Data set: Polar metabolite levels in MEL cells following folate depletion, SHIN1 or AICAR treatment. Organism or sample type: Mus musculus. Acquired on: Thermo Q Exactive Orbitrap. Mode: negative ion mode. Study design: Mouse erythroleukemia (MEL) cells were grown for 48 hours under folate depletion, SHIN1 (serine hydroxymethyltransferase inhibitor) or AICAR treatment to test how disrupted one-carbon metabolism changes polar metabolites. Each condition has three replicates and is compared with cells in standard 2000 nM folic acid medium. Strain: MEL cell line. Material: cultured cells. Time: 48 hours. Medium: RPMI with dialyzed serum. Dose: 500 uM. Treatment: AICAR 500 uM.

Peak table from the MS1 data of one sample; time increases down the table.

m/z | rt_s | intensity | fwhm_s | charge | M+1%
217.016 | 444 | 2.1e5 | 18 | - | -
281.051 | 444 | 1.9e5 | 9 | - | -
175.035 | 444 | 1.6e5 | 14 | - | -
504.079 | 444 | 1.6e5 | 7 | - | -
95.025 | 444 | 1.4e5 | 11 | - | -
115.999 | 444 | 1.4e5 | 9 | - | -
234.033 | 444 | 1.3e5 | 9 | - | -
148.051 | 444 | 1.3e5 | 9 | - | -
112.999 | 444 | 8.3e4 | 11 | - | -
102.020 | 446 | 2.7e5 | 21 | - | -
113.996 | 446 | 1.9e5 | 9 | - | -
103.999 | 446 | 1.1e5 | 18 | - | -
85.029 | 449 | 6.3e5 | 16 | - | -
99.020 | 449 | 6.0e5 | 14 | - | -
390.036 | 449 | 5.5e5 | 9 | - | -
131.046 | 449 | 1.1e5 | 9 | - | -
259.093 | 451 | 7.4e5 | 11 | - | -
289.020 | 451 | 5.6e5 | 16 | - | -
335.042 | 451 | 5.0e5 | 14 | - | -
345.027 | 451 | 4.4e5 | 9 | - | -
294.993 | 451 | 4.3e5 | 11 | - | -
405.048 | 451 | 3.3e5 | 7 | - | -
372.970 | 451 | 3.2e5 | 7 | - | -
262.028 | 451 | 3.1e5 | 11 | - | -
363.037 | 451 | 2.8e5 | 11 | - | -
237.124 | 451 | 2.5e5 | 16 | - | -
305.051 | 451 | 2.3e5 | 16 | - | -
374.053 | 451 | 2.2e5 | 9 | - | -
220.046 | 451 | 1.7e5 | 11 | - | -
121.029 | 451 | 1.2e5 | 14 | - | -
127.999 | 451 | 1.0e5 | 23 | - | -
318.046 | 451 | 9.4e4 | 14 | - | -
390.048 | 451 | 9.3e4 | 9 | - | -
406.042 | 451 | 8.8e4 | 9 | - | -
249.042 | 453 | 1.0e6 | 11 | - | -
247.045 | 453 | 9.7e5 | 11 | - | -
304.035 | 453 | 9.6e5 | 9 | - | -
114.019 | 453 | 7.2e5 | 16 | - | -
285.072 | 453 | 4.8e5 | 9 | - | -
277.037 | 453 | 3.8e5 | 9 | - | -
277.056 | 453 | 3.2e5 | 25 | - | -
215.019 | 453 | 3.1e5 | 14 | - | -
293.032 | 453 | 2.2e5 | 11 | - | -
391.571 | 453 | 2.1e5 | 11 | - | -
255.232 | 453 | 1.6e5 | 9 | - | -
288.072 | 453 | 1.5e5 | 11 | - | -
410.563 | 453 | 1.5e5 | 9 | - | -
354.093 | 453 | 1.1e5 | 11 | - | -
109.040 | 456 | 1.0e6 | 7 | - | -
189.021 | 456 | 9.6e5 | 11 | - | -
288.053 | 456 | 8.5e5 | 9 | - | -
320.062 | 456 | 7.7e5 | 16 | 1 | 14
364.082 | 456 | 6.7e5 | 11 | - | -
172.958 | 456 | 5.4e5 | 7 | - | -
134.036 | 456 | 4.9e5 | 7 | - | -
144.030 | 456 | 4.8e5 | 11 | - | -
98.025 | 456 | 4.1e5 | 55 | - | -
171.030 | 456 | 3.8e5 | 11 | - | -
320.043 | 456 | 3.5e5 | 9 | - | -
189.090 | 456 | 3.1e5 | 9 | - | -
375.074 | 456 | 2.7e5 | 9 | - | -
126.019 | 456 | 2.7e5 | 11 | - | -
299.040 | 456 | 2.6e5 | 9 | - | -
323.042 | 456 | 2.5e5 | 9 | - | -
247.026 | 456 | 2.5e5 | 9 | - | -
96.009 | 456 | 2.4e5 | 7 | - | -
317.032 | 456 | 2.3e5 | 9 | - | -
179.057 | 456 | 2.3e5 | 7 | - | -
212.075 | 456 | 2.1e5 | 9 | - | -
290.032 | 456 | 2.0e5 | 9 | - | -
293.175 | 456 | 2.0e5 | 11 | - | -
259.026 | 456 | 1.8e5 | 9 | - | -
110.024 | 456 | 1.8e5 | 18 | - | -
202.048 | 456 | 1.6e5 | 11 | - | -
100.004 | 456 | 1.5e5 | 21 | - | -
97.040 | 456 | 1.4e5 | 11 | - | -
206.030 | 458 | 9.3e5 | 37 | - | -
329.062 | 458 | 7.3e5 | 14 | - | -
153.019 | 458 | 7.2e5 | 18 | - | -
104.990 | 458 | 6.3e5 | 16 | - | -
784.153 | 458 | 5.0e5 | 11 | 1 | 41
131.015 | 458 | 4.6e5 | 27 | - | -
214.035 | 458 | 3.2e5 | 11 | - | -
221.030 | 458 | 2.6e5 | 21 | - | -
105.046 | 458 | 2.3e5 | 7 | - | -
165.019 | 458 | 2.3e5 | 16 | - | -
162.041 | 458 | 1.8e5 | 11 | - | -
96.977 | 458 | 1.6e5 | 21 | - | -
158.009 | 458 | 1.0e5 | 11 | - | -
219.020 | 460 | 9.2e5 | 21 | - | -
297.046 | 460 | 7.3e5 | 18 | - | -
105.013 | 460 | 5.9e5 | 16 | - | -
105.008 | 460 | 4.4e5 | 14 | - | -
105.027 | 460 | 3.9e5 | 14 | - | -
95.980 | 460 | 3.4e5 | 39 | - | -
279.035 | 460 | 2.6e5 | 11 | - | -
116.959 | 460 | 1.3e5 | 18 | - | -
105.048 | 462 | 8.3e5 | 14 | - | -
211.046 | 462 | 7.3e5 | 11 | - | -
104.991 | 462 | 7.1e5 | 11 | - | -
105.029 | 462 | 4.0e5 | 9 | - | -
105.010 | 462 | 2.5e5 | 11 | - | -
105.001 | 462 | 2.1e5 | 11 | - | -
72.993 | 465 | 8.2e5 | 18 | - | -
105.025 | 465 | 7.1e5 | 16 | - | -
105.012 | 465 | 6.7e5 | 16 | - | -
105.026 | 465 | 4.5e5 | 11 | - | -
119.035 | 465 | 4.1e5 | 16 | - | -
86.025 | 465 | 2.0e5 | 27 | - | -
330.979 | 467 | 6.3e5 | 18 | - | -
101.005 | 467 | 2.0e5 | 9 | - | -
233.047 | 467 | 1.8e5 | 14 | - | -
291.016 | 467 | 1.6e5 | 16 | - | -
208.993 | 469 | 6.6e5 | 16 | - | -
318.046 | 469 | 5.7e5 | 11 | 1 | 35
353.092 | 469 | 5.3e5 | 21 | 1 | 26
216.051 | 469 | 3.9e5 | 25 | - | -
328.078 | 469 | 3.1e5 | 14 | - | -
207.996 | 469 | 1.4e5 | 9 | - | -
251.040 | 469 | 1.1e5 | 11 | - | -
274.037 | 469 | 1.1e5 | 11 | - | -
130.019 | 469 | 8.9e4 | 11 | - | -
320.043 | 472 | 7.6e5 | 16 | - | -
388.052 | 472 | 4.2e5 | 16 | - | -
240.014 | 472 | 4.2e5 | 14 | - | -
247.045 | 472 | 4.0e5 | 18 | - | -
294.082 | 472 | 3.6e5 | 18 | - | -
297.009 | 472 | 3.0e5 | 16 | - | -
403.060 | 472 | 2.6e5 | 16 | - | -
189.021 | 472 | 2.5e5 | 16 | - | -
193.046 | 472 | 2.2e5 | 9 | - | -
237.124 | 472 | 2.1e5 | 21 | - | -
74.025 | 472 | 2.0e5 | 32 | - | -
215.019 | 472 | 1.9e5 | 14 | - | -
291.035 | 472 | 1.8e5 | 18 | - | -
466.100 | 472 | 1.7e5 | 7 | - | -
286.970 | 472 | 1.7e5 | 11 | - | -
393.078 | 472 | 1.4e5 | 9 | - | -
189.040 | 472 | 1.2e5 | 14 | - | -
100.040 | 472 | 1.1e5 | 18 | - | -
258.030 | 472 | 8.9e4 | 9 | - | -
304.035 | 474 | 4.4e5 | 18 | - | -
127.040 | 474 | 3.9e5 | 16 | - | -
151.996 | 474 | 3.9e5 | 23 | - | -
247.026 | 474 | 3.7e5 | 18 | - | -
283.068 | 474 | 3.3e5 | 16 | - | -
259.026 | 474 | 3.2e5 | 16 | - | -
275.021 | 474 | 2.8e5 | 18 | - | -
346.046 | 474 | 2.7e5 | 9 | - | -
96.977 | 474 | 1.9e5 | 23 | - | -
106.041 | 474 | 1.9e5 | 16 | - | -
113.024 | 474 | 1.7e5 | 16 | - | -
145.050 | 474 | 1.6e5 | 11 | - | -
189.051 | 474 | 1.3e5 | 18 | - | -
156.030 | 474 | 1.3e5 | 16 | - | -
464.085 | 474 | 1.2e5 | 14 | - | -
276.072 | 474 | 1.2e5 | 14 | - | -
116.071 | 474 | 1.1e5 | 14 | - | -
467.067 | 474 | 1.1e5 | 9 | - | -
130.087 | 474 | 9.3e4 | 11 | - | -
115.040 | 474 | 8.4e4 | 9 | - | -
425.057 | 476 | 3.9e5 | 14 | - | -
322.058 | 476 | 3.1e5 | 14 | - | -
172.958 | 476 | 3.0e5 | 14 | - | -
144.006 | 476 | 2.9e5 | 14 | - | -
278.062 | 476 | 2.8e5 | 9 | - | -
290.032 | 476 | 2.0e5 | 16 | - | -
303.051 | 476 | 1.5e5 | 14 | - | -
103.999 | 476 | 1.5e5 | 23 | - | -
229.035 | 476 | 1.2e5 | 16 | - | -
141.019 | 476 | 1.2e5 | 16 | - | -
293.068 | 476 | 1.2e5 | 11 | - | -
443.067 | 476 | 8.5e4 | 9 | - | -
293.032 | 478 | 7.8e5 | 21 | - | -
245.030 | 478 | 6.6e5 | 16 | - | -
304.048 | 478 | 6.1e5 | 16 | - | -
100.985 | 478 | 6.0e5 | 53 | - | -
332.062 | 478 | 4.3e5 | 14 | - | -
221.030 | 478 | 4.0e5 | 21 | - | -
263.021 | 478 | 3.9e5 | 14 | - | -
333.045 | 478 | 3.9e5 | 30 | - | -
142.014 | 478 | 3.2e5 | 27 | - | -
176.020 | 478 | 2.8e5 | 23 | - | -
198.040 | 478 | 2.8e5 | 18 | - | -
318.027 | 478 | 2.4e5 | 11 | - | -
86.025 | 478 | 2.1e5 | 21 | - | -
290.051 | 478 | 2.0e5 | 18 | - | -
293.175 | 478 | 1.9e5 | 27 | - | -
316.048 | 478 | 1.6e5 | 14 | - | -
125.035 | 478 | 1.4e5 | 18 | - | -
159.066 | 478 | 1.3e5 | 9 | - | -
118.014 | 478 | 1.3e5 | 21 | - | -
179.056 | 478 | 1.2e5 | 14 | - | -
301.067 | 478 | 1.2e5 | 9 | - | -
120.069 | 478 | 1.2e5 | 11 | - | -
146.045 | 478 | 1.2e5 | 11 | - | -
112.988 | 478 | 1.2e5 | 9 | - | -
121.029 | 478 | 1.1e5 | 16 | - | -
168.030 | 478 | 1.1e5 | 14 | - | -
99.020 | 478 | 1.1e5 | 11 | - | -
321.063 | 478 | 1.0e5 | 9 | - | -
288.072 | 478 | 1.0e5 | 16 | - | -
95.025 | 478 | 9.3e4 | 11 | - | -
90.971 | 478 | 9.2e4 | 14 | - | -
100.004 | 478 | 8.8e4 | 18 | - | -
135.045 | 478 | 8.7e4 | 9 | - | -
375.037 | 481 | 6.5e5 | 14 | - | -
146.017 | 481 | 3.4e5 | 30 | - | -
88.988 | 481 | 3.2e5 | 25 | - | -
377.053 | 481 | 2.6e5 | 14 | - | -
323.062 | 481 | 2.4e5 | 18 | - | -
377.072 | 481 | 2.3e5 | 14 | - | -
292.035 | 481 | 1.8e5 | 16 | - | -
287.004 | 481 | 1.8e5 | 11 | - | -
336.056 | 481 | 1.8e5 | 9 | - | -
383.046 | 481 | 1.7e5 | 14 | - | -
382.062 | 481 | 1.7e5 | 11 | - | -
170.009 | 481 | 1.6e5 | 11 | - | -
317.051 | 481 | 1.6e5 | 11 | - | -
234.061 | 481 | 1.5e5 | 11 | - | -
365.053 | 481 | 1.2e5 | 9 | - | -
379.032 | 481 | 1.2e5 | 9 | - | -
139.015 | 481 | 1.1e5 | 11 | - | -
155.009 | 481 | 1.1e5 | 16 | - | -
272.040 | 481 | 1.0e5 | 11 | - | -
262.056 | 481 | 1.0e5 | 16 | - | -
113.035 | 481 | 1.0e5 | 11 | - | -
348.056 | 481 | 9.5e4 | 9 | - | -
381.078 | 481 | 9.2e4 | 14 | - | -
235.045 | 481 | 8.9e4 | 14 | - | -
337.058 | 481 | 8.3e4 | 9 | - | -
334.058 | 483 | 1.1e6 | 14 | - | -
286.025 | 483 | 1.0e6 | 14 | - | -
373.022 | 483 | 8.0e5 | 14 | - | -
209.030 | 483 | 6.6e5 | 25 | - | -
191.039 | 483 | 5.7e5 | 23 | 1 | 20
130.998 | 483 | 3.7e5 | 27 | - | -
301.020 | 483 | 3.5e5 | 14 | - | -
259.009 | 483 | 2.5e5 | 16 | - | -
390.048 | 483 | 2.4e5 | 11 | - | -
433.043 | 483 | 2.3e5 | 18 | - | -
294.993 | 483 | 2.2e5 | 14 | - | -
323.078 | 483 | 2.0e5 | 9 | - | -
277.056 | 483 | 1.8e5 | 21 | - | -
135.971 | 483 | 1.7e5 | 14 | - | -
179.019 | 483 | 1.6e5 | 21 | - | -
289.056 | 483 | 1.5e5 | 9 | - | -
381.031 | 483 | 1.4e5 | 14 | - | -
381.048 | 483 | 1.3e5 | 9 | - | -
363.056 | 483 | 1.3e5 | 14 | - | -
185.009 | 483 | 1.2e5 | 14 | - | -
401.056 | 483 | 1.2e5 | 9 | - | -
364.052 | 483 | 1.1e5 | 9 | - | -
171.041 | 483 | 1.1e5 | 11 | - | -
337.077 | 483 | 9.2e4 | 11 | - | -
283.012 | 483 | 8.9e4 | 9 | - | -
189.004 | 485 | 8.0e5 | 16 | - | -
361.022 | 485 | 6.0e5 | 11 | - | -
254.697 | 485 | 5.9e5 | 14 | - | -
250.986 | 485 | 5.3e5 | 11 | - | -
289.036 | 485 | 4.7e5 | 14 | - | -
388.982 | 485 | 4.2e5 | 11 | - | -
76.970 | 485 | 4.2e5 | 46 | - | -
285.072 | 485 | 3.8e5 | 14 | - | -
331.011 | 485 | 3.3e5 | 9 | - | -
372.038 | 485 | 3.0e5 | 11 | - | -
174.004 | 485 | 2.7e5 | 27 | - | -
378.134 | 485 | 1.6e5 | 11 | - | -
353.036 | 485 | 1.3e5 | 9 | - | -
100.988 | 488 | 2.5e5 | 14 | - | -
204.014 | 490 | 1.1e6 | 16 | - | -
218.030 | 490 | 8.7e5 | 16 | - | -
137.034 | 490 | 8.3e5 | 11 | - | -
204.999 | 490 | 7.9e5 | 14 | - | -
351.037 | 490 | 7.5e5 | 14 | - | -
348.037 | 490 | 6.2e5 | 16 | - | -
249.025 | 490 | 5.4e5 | 21 | - | -
346.058 | 490 | 4.7e5 | 14 | - | -
322.046 | 490 | 4.1e5 | 21 | - | -
362.053 | 490 | 4.1e5 | 11 | - | -
276.040 | 490 | 3.6e5 | 21 | - | -
281.050 | 490 | 3.3e5 | 14 | - | -
354.015 | 490 | 3.1e5 | 9 | - | -
158.009 | 490 | 2.9e5 | 14 | - | -
207.014 | 490 | 2.7e5 | 14 | - | -
507.007 | 490 | 2.2e5 | 10 | - | -
154.014 | 490 | 2.2e5 | 21 | - | -
174.988 | 490 | 2.1e5 | 9 | - | -
172.001 | 490 | 2.1e5 | 9 | - | -
200.020 | 490 | 1.5e5 | 18 | - | -
188.020 | 490 | 1.4e5 | 16 | - | -
86.000 | 490 | 8.4e4 | 9 | - | -
399.937 | 492 | 1.0e6 | 9 | - | -
808.121 | 492 | 6.9e5 | 18 | - | -
111.020 | 492 | 5.9e5 | 16 | - | -
160.025 | 492 | 5.6e5 | 14 | - | -
259.093 | 492 | 5.3e5 | 14 | - | -
85.029 | 492 | 5.1e5 | 27 | - | -
573.954 | 492 | 4.2e5 | 9 | - | -
162.041 | 492 | 3.6e5 | 18 | - | -
118.998 | 492 | 3.1e5 | 18 | - | -
238.007 | 492 | 3.0e5 | 11 | - | -
321.027 | 492 | 3.0e5 | 18 | - | -
278.087 | 492 | 2.7e5 | 14 | - | -
104.007 | 492 | 2.6e5 | 9 | - | -
315.056 | 492 | 2.6e5 | 11 | - | -
161.026 | 492 | 2.4e5 | 14 | - | -
83.014 | 492 | 2.1e5 | 18 | - | -
202.055 | 494 | 1.0e6 | 11 | - | -
109.040 | 494 | 5.0e5 | 7 | - | -
332.991 | 499 | 5.4e5 | 7 | - | -
101.005 | 501 | 8.3e5 | 9 | - | -
491.539 | 506 | 8.3e5 | 9 | - | -
249.025 | 510 | 9.2e5 | 11 | - | -
174.012 | 513 | 9.2e5 | 38 | - | -
307.047 | 513 | 8.1e5 | 9 | - | -
158.993 | 515 | 1.1e6 | 11 | - | -
305.014 | 515 | 8.7e5 | 11 | - | -
261.024 | 515 | 4.0e5 | 20 | - | -
196.985 | 517 | 1.1e6 | 9 | - | -
195.810 | 517 | 1.0e6 | 9 | - | -
199.804 | 517 | 8.5e5 | 11 | - | -
232.046 | 517 | 7.0e5 | 11 | - | -
127.003 | 517 | 6.9e5 | 14 | - | -
92.928 | 517 | 6.2e5 | 7 | - | -
386.049 | 517 | 5.9e5 | 9 | - | -
198.982 | 517 | 4.8e5 | 7 | - | -
239.003 | 517 | 4.4e5 | 41 | - | -
112.988 | 517 | 3.7e5 | 7 | - | -
202.972 | 519 | 1.1e6 | 11 | - | -
214.012 | 519 | 7.2e5 | 11 | - | -
371.047 | 519 | 6.6e5 | 14 | - | -
144.997 | 519 | 5.3e5 | 9 | - | -
222.991 | 519 | 5.3e5 | 9 | - | -
361.022 | 519 | 5.2e5 | 9 | - | -
162.839 | 519 | 5.2e5 | 9 | - | -
85.029 | 519 | 4.9e5 | 16 | - | -
204.970 | 519 | 4.6e5 | 9 | - | -
315.016 | 519 | 2.1e5 | 9 | - | -
217.029 | 522 | 7.4e5 | 16 | - | -
290.040 | 522 | 4.9e5 | 11 | - | -
247.045 | 522 | 4.8e5 | 9 | - | -
119.035 | 522 | 4.2e5 | 41 | - | -
156.002 | 522 | 2.5e5 | 9 | - | -
188.020 | 522 | 2.1e5 | 9 | - | -
135.071 | 522 | 1.9e5 | 9 | - | -
379.069 | 522 | 1.5e5 | 14 | - | -
305.032 | 524 | 1.0e6 | 23 | - | -
285.025 | 524 | 1.0e6 | 16 | - | -
307.030 | 524 | 8.7e5 | 16 | - | -
134.046 | 524 | 7.0e5 | 11 | - | -
116.983 | 524 | 5.1e5 | 11 | - | -
206.030 | 524 | 4.6e5 | 14 | - | -
143.010 | 524 | 4.1e5 | 11 | - | -
290.088 | 524 | 3.1e5 | 11 | - | -
132.868 | 524 | 2.6e5 | 14 | - | -
228.993 | 524 | 2.5e5 | 7 | - | -
116.035 | 524 | 2.3e5 | 38 | - | -
134.865 | 524 | 2.0e5 | 9 | - | -
88.012 | 524 | 1.2e5 | 14 | - | -
128.983 | 526 | 1.1e6 | 36 | - | -
322.046 | 526 | 8.6e5 | 23 | - | -
130.014 | 526 | 4.8e5 | 38 | - | -
313.023 | 526 | 3.4e5 | 11 | - | -
325.040 | 526 | 3.4e5 | 9 | - | -
169.014 | 526 | 2.2e5 | 38 | - | -
306.051 | 526 | 2.1e5 | 7 | - | -
402.116 | 526 | 2.1e5 | 14 | - | -
231.051 | 526 | 2.0e5 | 11 | - | -
279.039 | 526 | 2.0e5 | 14 | - | -
157.012 | 526 | 1.8e5 | 14 | - | -
304.048 | 526 | 1.6e5 | 32 | - | -
100.988 | 526 | 1.5e5 | 16 | - | -
145.050 | 526 | 1.3e5 | 11 | - | -
542.098 | 526 | 1.2e5 | 9 | - | -
317.015 | 526 | 1.1e5 | 9 | - | -
123.061 | 528 | 8.4e5 | 14 | - | -
174.040 | 528 | 6.6e5 | 29 | - | -
179.019 | 528 | 5.8e5 | 23 | - | -
323.062 | 528 | 3.1e5 | 25 | - | -
341.036 | 528 | 3.1e5 | 11 | - | -
110.024 | 528 | 1.4e5 | 43 | - | -
138.019 | 528 | 1.2e5 | 18 | - | -
319.086 | 528 | 1.2e5 | 11 | - | -
182.009 | 528 | 1.1e5 | 14 | - | -
359.046 | 528 | 1.0e5 | 11 | - | -
345.075 | 531 | 9.6e5 | 11 | 1 | 13
249.042 | 531 | 7.9e5 | 41 | 1 | 10
281.057 | 531 | 6.2e5 | 14 | - | -
279.036 | 531 | 4.4e5 | 25 | - | -
297.046 | 531 | 4.0e5 | 20 | - | -
274.056 | 531 | 3.9e5 | 14 | - | -
242.030 | 531 | 2.8e5 | 16 | - | -
486.109 | 531 | 2.7e5 | 11 | - | -
279.069 | 531 | 2.6e5 | 9 | - | -
344.078 | 531 | 2.6e5 | 11 | - | -
260.041 | 531 | 2.4e5 | 29 | - | -
229.035 | 531 | 2.2e5 | 16 | - | -
318.064 | 531 | 1.8e5 | 16 | - | -
156.030 | 531 | 1.4e5 | 16 | - | -
